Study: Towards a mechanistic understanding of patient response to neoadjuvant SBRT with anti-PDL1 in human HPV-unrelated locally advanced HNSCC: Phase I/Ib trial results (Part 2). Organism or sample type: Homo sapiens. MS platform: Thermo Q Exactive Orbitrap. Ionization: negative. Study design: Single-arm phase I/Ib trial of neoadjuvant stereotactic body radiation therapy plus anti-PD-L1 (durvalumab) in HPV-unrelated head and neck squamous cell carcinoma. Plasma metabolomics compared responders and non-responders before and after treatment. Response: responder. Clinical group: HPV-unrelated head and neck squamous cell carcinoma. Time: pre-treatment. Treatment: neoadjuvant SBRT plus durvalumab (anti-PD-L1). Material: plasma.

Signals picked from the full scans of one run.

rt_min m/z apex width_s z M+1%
0.74 486.938 1.7e4 2 - -
0.75 616.929 1.1e5 4 - -
0.75 534.926 9.6e4 3 - -
0.75 510.943 7.0e4 4 - -
0.75 360.953 6.9e4 5 - -
0.75 495.973 6.4e4 4 - -
0.75 428.940 5.3e4 5 - -
0.75 548.978 4.7e4 4 - -
0.75 684.916 4.1e4 3 - -
0.75 696.952 4.0e4 3 - -
0.75 278.950 3.9e4 5 - -
0.75 560.978 3.9e4 2 - -
0.75 634.931 3.7e4 3 - -
0.75 414.925 3.4e4 4 - -
0.75 308.916 3.0e4 2 - -
0.75 778.956 3.0e4 2 - -
0.75 642.980 2.6e4 2 - -
0.75 221.121 2.5e4 4 - -
0.75 350.945 2.5e4 4 - -
0.75 620.915 2.4e4 3 - -
0.75 434.981 2.2e4 2 - -
0.75 349.060 2.2e4 1 - -
0.75 407.055 1.9e4 3 - -
0.75 524.896 1.8e4 2 - -
0.76 384.935 1.5e5 3 - -
0.76 156.990 1.1e5 5 - -
0.76 413.003 1.0e5 3 - -
0.76 614.950 7.8e4 3 - -
0.76 480.990 7.6e4 3 - -
0.76 452.923 6.4e4 3 - -
0.76 682.937 5.8e4 3 - -
0.76 388.922 4.5e4 5 - -
0.76 628.965 4.3e4 3 - -
0.76 534.964 4.2e4 4 - -
0.76 520.948 4.1e4 3 - -
0.76 764.940 4.0e4 2 - -
0.76 496.928 4.0e4 3 - -
0.76 750.924 4.0e4 3 - -
0.76 736.910 3.9e4 3 - -
0.76 818.912 3.4e4 2 - -
